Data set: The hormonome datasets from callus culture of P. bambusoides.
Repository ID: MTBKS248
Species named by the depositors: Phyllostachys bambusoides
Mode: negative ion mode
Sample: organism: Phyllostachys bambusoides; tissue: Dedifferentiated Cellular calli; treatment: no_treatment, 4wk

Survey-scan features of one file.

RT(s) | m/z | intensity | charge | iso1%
363 | 289.112 | 2.6e3 | - | -
367 | 291.091 | 1.9e5 | - | -
368 | 289.024 | 3.1e3 | - | -
368 | 289.112 | 3.4e3 | - | -
370 | 291.181 | 2.2e5 | - | -
370 | 291.172 | 7.1e4 | - | -
371 | 289.166 | 4.4e6 | - | -
375 | 291.160 | 2.1e3 | - | -
377 | 291.099 | 1.5e4 | - | -
378 | 291.164 | 2.8e3 | - | -
379 | 290.988 | 2.0e3 | - | -
379 | 289.025 | 1.5e3 | - | -
380 | 289.112 | 3.9e3 | - | -
381 | 289.076 | 2.2e4 | - | -
382 | 289.061 | 4.0e3 | - | -
382 | 291.181 | 1.1e5 | - | -
384 | 289.120 | 4.3e4 | - | -
385 | 291.161 | 1.6e3 | - | -
387 | 289.051 | 6.1e3 | - | -
388 | 291.091 | 8.3e5 | - | -
388 | 289.182 | 4.1e3 | - | -
389 | 291.196 | 2.4e3 | - | -
389 | 291.122 | 1.3e3 | - | -
390 | 289.130 | 2.5e5 | - | -
390 | 290.988 | 2.2e3 | - | -
392 | 291.160 | 2.6e3 | - | -
392 | 289.104 | 2.0e3 | - | -
394 | 289.139 | 1.8e3 | - | -
395 | 291.181 | 1.0e5 | - | -
395 | 289.039 | 3.4e3 | - | -
395 | 291.108 | 4.7e4 | - | -
397 | 289.149 | 7.0e3 | - | -
397 | 289.183 | 6.9e3 | - | -
397 | 289.152 | 4.9e3 | - | -
397 | 291.172 | 1.7e4 | - | -
398 | 289.143 | 2.3e3 | - | -
398 | 289.179 | 5.2e3 | - | -
398 | 289.061 | 4.4e3 | - | -
401 | 290.988 | 2.0e3 | - | -
401 | 288.965 | 5.7e3 | - | -
403 | 289.084 | 1.1e4 | - | -
403 | 289.024 | 3.3e3 | - | -
404 | 291.118 | 8.4e3 | - | -
405 | 289.182 | 3.4e3 | - | -
406 | 291.009 | 1.3e3 | - | -
406 | 289.179 | 3.0e3 | - | -
407 | 291.161 | 2.6e3 | - | -
410 | 289.112 | 3.2e3 | - | -
411 | 289.130 | 2.3e5 | - | -
413 | 291.096 | 7.8e5 | - | -
414 | 291.181 | 1.3e5 | - | -
414 | 289.179 | 5.2e3 | - | -
415 | 291.054 | 3.9e3 | - | -
416 | 289.183 | 7.7e3 | - | -
417 | 291.145 | 1.6e5 | - | -
419 | 289.032 | 1.9e3 | - | -
420 | 290.987 | 1.4e3 | - | -
420 | 289.049 | 2.4e3 | - | -
423 | 289.076 | 2.1e5 | - | -
424 | 291.135 | 5.3e5 | - | -
425 | 291.109 | 4.4e4 | - | -
426 | 289.092 | 1.4e5 | - | -
431 | 291.091 | 1.2e5 | - | -
433 | 291.145 | 2.7e5 | - | -
433 | 289.120 | 5.1e3 | - | -
435 | 289.166 | 2.5e6 | - | -
436 | 291.171 | 4.7e4 | - | -
437 | 289.012 | 8.2e3 | - | -
437 | 291.099 | 1.3e4 | - | -
437 | 291.051 | 3.8e3 | - | -
439 | 291.196 | 1.8e3 | - | -
440 | 290.988 | 1.7e3 | - | -
440 | 291.160 | 1.9e3 | - | -
441 | 289.084 | 1.2e4 | - | -
442 | 289.120 | 1.9e4 | - | -
443 | 289.152 | 3.0e3 | - | -
444 | 291.160 | 1.6e3 | - | -
445 | 289.062 | 1.4e4 | - | -
447 | 289.130 | 3.6e5 | - | -
448 | 290.988 | 1.9e3 | - | -
449 | 291.196 | 1.9e3 | - | -
449 | 291.159 | 1.7e3 | - | -
450 | 289.158 | 3.8e3 | - | -
451 | 137.052 | 5.5e3 | - | -
452 | 137.049 | 6.1e3 | - | -
452 | 136.991 | 3.5e3 | - | -
452 | 137.036 | 2.8e3 | - | -
453 | 137.061 | 2.8e3 | - | -
453 | 141.092 | 1.3e4 | - | -
454 | 141.056 | 2.0e4 | - | -
455 | 141.050 | 4.6e3 | - | -
455 | 136.991 | 4.3e3 | - | -
457 | 137.036 | 3.3e3 | - | -
459 | 137.020 | 3.1e4 | - | -
460 | 140.986 | 4.7e4 | - | -
462 | 137.044 | 1.4e3 | - | -
462 | 136.999 | 1.2e3 | - | -
462 | 141.019 | 1.9e4 | - | -
463 | 141.056 | 1.1e4 | - | -
463 | 136.991 | 3.8e3 | - | -
463 | 141.017 | 4.8e4 | - | -
465 | 141.056 | 1.2e4 | - | -
466 | 137.097 | 1.1e3 | - | -
468 | 140.986 | 5.1e4 | - | -
469 | 137.061 | 2.9e3 | - | -
470 | 141.067 | 9.4e2 | - | -
471 | 136.991 | 3.7e3 | - | -
472 | 137.061 | 4.0e3 | - | -
472 | 137.036 | 3.3e3 | - | -
474 | 141.031 | 3.7e3 | - | -
476 | 136.991 | 3.6e3 | - | -
477 | 140.994 | 6.7e2 | - | -
478 | 136.974 | 1.4e3 | - | -
479 | 137.061 | 4.1e3 | - | -
479 | 137.036 | 3.1e3 | - | -
480 | 141.043 | 4.8e3 | - | -
481 | 136.991 | 3.7e3 | - | -
481 | 141.050 | 8.9e5 | - | -
481 | 137.061 | 4.3e3 | - | -
483 | 137.019 | 1.6e3 | - | -
484 | 140.986 | 4.4e4 | - | -
486 | 137.024 | 2.1e5 | - | -
488 | 141.067 | 6.6e2 | - | -
489 | 137.036 | 3.1e3 | - | -
489 | 137.044 | 1.3e3 | - | -
489 | 137.004 | 2.8e3 | - | -
490 | 140.994 | 8.2e2 | - | -
493 | 137.061 | 3.5e3 | - | -
493 | 137.044 | 8.8e2 | - | -
493 | 140.986 | 5.3e4 | - | -
495 | 137.036 | 3.0e3 | - | -
495 | 137.097 | 2.2e3 | - | -
496 | 136.999 | 1.5e3 | - | -
497 | 136.991 | 3.8e3 | - | -
498 | 141.092 | 1.4e4 | - | -
502 | 141.056 | 1.8e4 | - | -
503 | 137.044 | 1.1e3 | - | -
504 | 140.994 | 4.5e2 | - | -
506 | 140.986 | 5.3e4 | - | -
507 | 136.991 | 3.2e3 | - | -
507 | 137.049 | 1.8e3 | - | -
508 | 137.052 | 1.7e3 | - | -
508 | 141.002 | 1.3e3 | - | -
509 | 140.994 | 6.9e2 | - | -
511 | 141.056 | 7.9e3 | - | -
511 | 137.036 | 3.2e3 | - | -
512 | 141.031 | 3.7e3 | - | -
514 | 137.097 | 1.0e3 | - | -
515 | 136.991 | 3.3e3 | - | -
515 | 137.044 | 8.5e2 | - | -
516 | 141.038 | 3.1e3 | - | -
517 | 141.092 | 1.9e4 | - | -
518 | 141.067 | 9.9e2 | - | -
518 | 140.994 | 6.3e2 | - | -
519 | 137.044 | 5.3e2 | - | -
520 | 136.999 | 1.4e3 | - | -
521 | 136.991 | 3.0e3 | - | -
524 | 347.099 | 4.9e3 | - | -
524 | 349.105 | 1.0e4 | - | -
528 | 347.172 | 1.2e6 | - | -
529 | 349.187 | 9.0e4 | - | -
529 | 349.177 | 6.3e4 | - | -
529 | 349.115 | 1.8e4 | - | -
531 | 347.162 | 8.0e4 | - | -
532 | 347.089 | 3.4e5 | - | -
533 | 349.151 | 2.9e5 | - | -
534 | 347.055 | 1.7e3 | - | -
539 | 349.014 | 1.7e3 | - | -
541 | 347.190 | 3.1e4 | - | -
542 | 347.125 | 3.9e4 | - | -
543 | 349.163 | 2.6e6 | - | -
543 | 347.098 | 4.6e3 | - | -
544 | 347.056 | 1.8e3 | - | -
544 | 349.223 | 7.7e3 | - | -
545 | 347.081 | 2.7e4 | - | -
547 | 349.177 | 9.0e3 | - | -
547 | 349.197 | 2.2e3 | - | -
547 | 349.042 | 2.7e3 | - | -
548 | 346.995 | 8.3e4 | - | -
549 | 347.172 | 2.0e5 | - | -
550 | 347.162 | 3.1e4 | - | -
550 | 349.214 | 2.8e3 | - | -
553 | 349.094 | 3.0e5 | - | -
553 | 349.187 | 1.2e5 | - | -
555 | 347.055 | 2.0e3 | - | -
555 | 347.099 | 2.8e3 | - | -
555 | 349.105 | 1.5e4 | - | -
557 | 346.961 | 2.7e3 | - | -
558 | 347.145 | 3.7e3 | - | -
559 | 347.007 | 1.9e3 | - | -
562 | 347.126 | 2.6e4 | - | -
564 | 347.135 | 4.6e5 | - | -
565 | 349.141 | 3.4e4 | - | -
566 | 347.117 | 1.4e4 | - | -
567 | 347.198 | 2.6e3 | - | -
568 | 349.070 | 2.5e3 | - | -
569 | 347.078 | 1.1e4 | - | -
569 | 347.055 | 2.0e3 | - | -
569 | 347.099 | 3.6e3 | - | -
571 | 173.995 | 8.7e2 | - | -
574 | 174.049 | 9.8e2 | - | -
575 | 179.030 | 6.9e2 | - | -
578 | 179.088 | 4.3e4 | - | -
578 | 174.049 | 1.2e3 | - | -
581 | 178.999 | 3.8e3 | - | -
582 | 179.119 | 7.7e3 | - | -
584 | 174.056 | 2.9e3 | - | -
584 | 179.083 | 6.0e2 | - | -
586 | 174.049 | 7.7e2 | - | -
589 | 179.046 | 2.6e3 | - | -
590 | 174.085 | 1.1e5 | - | -
593 | 174.122 | 8.6e3 | - | -
594 | 174.097 | 1.5e3 | - | -
594 | 179.056 | 5.9e3 | - | -
597 | 173.995 | 9.2e2 | - | -
598 | 178.978 | 3.2e4 | - | -
599 | 178.994 | 4.5e3 | - | -
599 | 173.926 | 7.8e2 | - | -
600 | 178.958 | 9.2e2 | - | -
603 | 173.926 | 8.2e2 | - | -
604 | 179.035 | 1.5e5 | - | -
607 | 179.048 | 5.9e4 | - | -
609 | 174.041 | 2.3e3 | - | -
610 | 173.995 | 9.4e2 | - | -
612 | 179.010 | 1.0e4 | - | -
612 | 179.002 | 3.1e3 | - | -
612 | 174.049 | 1.3e3 | - | -
613 | 173.926 | 7.1e2 | - | -
617 | 179.119 | 1.1e4 | - | -
617 | 174.097 | 2.5e3 | - | -
620 | 174.049 | 1.1e3 | - | -
623 | 174.122 | 6.4e3 | - | -
625 | 179.072 | 4.2e4 | - | -
627 | 179.083 | 1.2e3 | - | -
629 | 173.995 | 8.7e2 | - | -
631 | 174.020 | 1.6e3 | - | -
631 | 179.030 | 8.2e2 | - | -
635 | 173.995 | 8.9e2 | - | -
636 | 179.088 | 7.8e5 | - | -
637 | 174.085 | 4.7e4 | - | -
641 | 174.049 | 1.4e3 | - | -
643 | 174.056 | 7.3e3 | - | -
645 | 173.926 | 6.4e2 | - | -
645 | 179.108 | 1.3e3 | - | -
651 | 174.077 | 8.9e2 | - | -
651 | 179.075 | 1.5e3 | - | -
658 | 179.092 | 8.4e2 | - | -
658 | 174.049 | 1.3e3 | - | -
659 | 174.110 | 2.9e3 | - | -
661 | 179.071 | 4.8e5 | - | -
662 | 174.122 | 1.7e4 | - | -
664 | 179.081 | 1.8e3 | - | -
665 | 179.082 | 1.1e3 | - | -
666 | 174.085 | 2.3e4 | - | -
669 | 179.081 | 1.0e3 | - | -
670 | 174.078 | 6.1e3 | - | -
670 | 174.049 | 1.2e3 | - | -
673 | 179.071 | 4.2e5 | - | -
673 | 174.122 | 2.1e4 | - | -
680 | 173.995 | 1.6e3 | - | -
680 | 178.943 | 7.6e2 | - | -
681 | 179.027 | 4.3e3 | - | -
681 | 179.005 | 9.9e2 | - | -
682 | 173.926 | 8.1e2 | - | -
683 | 179.035 | 8.4e5 | - | -
693 | 262.935 | 2.0e3 | - | -
694 | 269.114 | 1.6e3 | - | -
694 | 269.043 | 1.6e3 | - | -
694 | 263.112 | 1.2e4 | - | -
696 | 269.006 | 1.4e3 | - | -
699 | 263.093 | 9.7e4 | - | -
702 | 263.104 | 1.2e4 | - | -
703 | 269.123 | 3.6e3 | - | -
704 | 263.069 | 2.3e3 | - | -
704 | 262.935 | 2.0e3 | - | -
707 | 263.140 | 1.7e3 | - | -
708 | 262.935 | 1.4e3 | - | -
708 | 269.082 | 8.5e2 | - | -
709 | 269.067 | 2.9e3 | - | -
710 | 269.059 | 2.5e3 | - | -
713 | 263.042 | 1.3e3 | - | -
713 | 269.044 | 2.4e3 | - | -
714 | 269.123 | 1.1e3 | - | -
715 | 269.249 | 1.3e3 | - | -
717 | 263.041 | 1.3e3 | - | -
720 | 269.124 | 1.8e3 | - | -
720 | 269.249 | 1.5e3 | - | -
720 | 263.140 | 1.1e3 | - | -
722 | 269.151 | 2.8e3 | - | -
723 | 263.093 | 5.7e4 | - | -
723 | 269.167 | 8.4e3 | - | -
723 | 269.006 | 1.2e3 | - | -
726 | 269.067 | 2.1e3 | - | -
726 | 262.935 | 1.9e3 | - | -
727 | 269.094 | 4.7e3 | - | -
727 | 269.078 | 1.8e3 | - | -
728 | 263.129 | 2.1e4 | - | -
728 | 269.115 | 4.5e3 | - | -
729 | 269.212 | 6.1e3 | - | -
730 | 263.112 | 1.1e4 | - | -
731 | 263.140 | 1.7e3 | - | -
732 | 269.103 | 2.5e5 | - | -
734 | 269.249 | 1.3e3 | - | -
737 | 269.176 | 1.6e4 | - | -
737 | 262.935 | 1.1e3 | - | -
738 | 269.088 | 7.3e3 | - | -
739 | 269.123 | 3.5e3 | - | -
739 | 269.023 | 2.0e3 | - | -
740 | 263.150 | 3.6e5 | - | -
741 | 269.059 | 2.4e3 | - | -
743 | 262.934 | 1.4e3 | - | -
744 | 263.050 | 3.2e3 | - | -
744 | 269.093 | 1.7e4 | - | -
745 | 269.159 | 1.1e4 | - | -
745 | 269.045 | 4.6e3 | - | -
746 | 269.006 | 1.5e3 | - | -
747 | 269.067 | 2.4e3 | - | -
747 | 263.104 | 6.0e5 | - | -
748 | 269.249 | 1.6e3 | - | -
749 | 269.150 | 6.8e3 | - | -
752 | 269.059 | 2.7e3 | - | -
753 | 269.158 | 9.9e2 | - | -
755 | 269.124 | 1.1e3 | - | -
756 | 269.159 | 1.2e3 | - | -
756 | 263.093 | 2.5e6 | - | -
760 | 269.140 | 1.9e5 | - | -
762 | 269.150 | 1.5e4 | - | -
763 | 262.976 | 1.7e3 | - | -
763 | 269.249 | 1.4e3 | - | -
765 | 269.114 | 1.3e3 | - | -
766 | 269.046 | 3.1e3 | - | -
767 | 269.114 | 1.3e3 | - | -
768 | 263.150 | 2.3e4 | - | -
769 | 263.139 | 1.1e3 | - | -
772 | 269.151 | 2.5e3 | - | -
772 | 263.129 | 5.5e4 | - | -
774 | 262.934 | 1.2e3 | - | -
774 | 269.176 | 2.6e4 | - | -
776 | 263.186 | 1.1e3 | - | -
776 | 269.130 | 4.6e3 | - | -
778 | 269.103 | 5.1e4 | - | -
780 | 269.124 | 1.6e3 | - | -
781 | 269.067 | 1.3e3 | - | -
782 | 262.934 | 1.7e3 | - | -
783 | 263.177 | 2.8e3 | - | -
784 | 269.166 | 1.1e6 | - | -
787 | 269.175 | 2.1e4 | - | -
787 | 263.129 | 3.8e5 | - | -
788 | 269.025 | 2.4e3 | - | -
789 | 263.041 | 3.9e3 | - | -
789 | 262.934 | 2.0e3 | - | -
789 | 269.046 | 4.7e3 | - | -
790 | 263.150 | 5.0e3 | - | -
792 | 263.025 | 3.9e3 | - | -
792 | 269.140 | 1.9e5 | - | -
794 | 263.035 | 2.0e3 | - | -
794 | 262.935 | 1.2e3 | - | -
794 | 269.123 | 3.0e3 | - | -
794 | 269.059 | 1.9e3 | - | -
794 | 269.249 | 1.3e3 | - | -
795 | 269.088 | 1.4e4 | - | -
797 | 268.999 | 5.7e4 | - | -
799 | 269.025 | 8.7e2 | - | -
801 | 262.976 | 1.5e3 | - | -
802 | 269.176 | 2.2e4 | - | -
804 | 269.159 | 3.8e3 | - | -
805 | 263.069 | 2.4e3 | - | -
805 | 269.115 | 2.0e3 | - | -
806 | 263.035 | 1.7e3 | - | -
806 | 269.025 | 1.1e3 | - | -
812 | 268.999 | 2.4e4 | - | -
812 | 263.041 | 1.3e3 | - | -
813 | 269.081 | 4.7e3 | - | -
813 | 262.935 | 2.0e3 | - | -
813 | 269.067 | 2.3e3 | - | -
814 | 262.976 | 2.0e3 | - | -
814 | 269.151 | 1.7e3 | - | -
815 | 263.077 | 8.1e3 | - | -
815 | 263.041 | 1.4e3 | - | -
816 | 269.114 | 1.2e3 | - | -
817 | 269.167 | 1.3e3 | - | -
817 | 263.035 | 1.9e3 | - | -
818 | 263.042 | 1.7e3 | - | -
819 | 269.249 | 1.6e3 | - | -
820 | 269.115 | 2.2e3 | - | -
823 | 262.988 | 1.3e4 | - | -
824 | 269.094 | 4.5e3 | - | -
825 | 269.159 | 1.1e3 | - | -
828 | 263.035 | 1.7e3 | - | -
829 | 263.140 | 2.1e3 | - | -
829 | 262.977 | 1.2e3 | - | -
829 | 263.068 | 1.6e3 | - | -
830 | 269.067 | 1.8e3 | - | -
831 | 269.082 | 4.5e4 | - | -
832 | 269.176 | 3.1e4 | - | -
835 | 269.070 | 1.4e3 | - | -
836 | 263.035 | 1.6e3 | - | -
837 | 262.935 | 2.1e3 | - | -
838 | 263.056 | 2.9e3 | - | -
839 | 269.115 | 1.6e3 | - | -
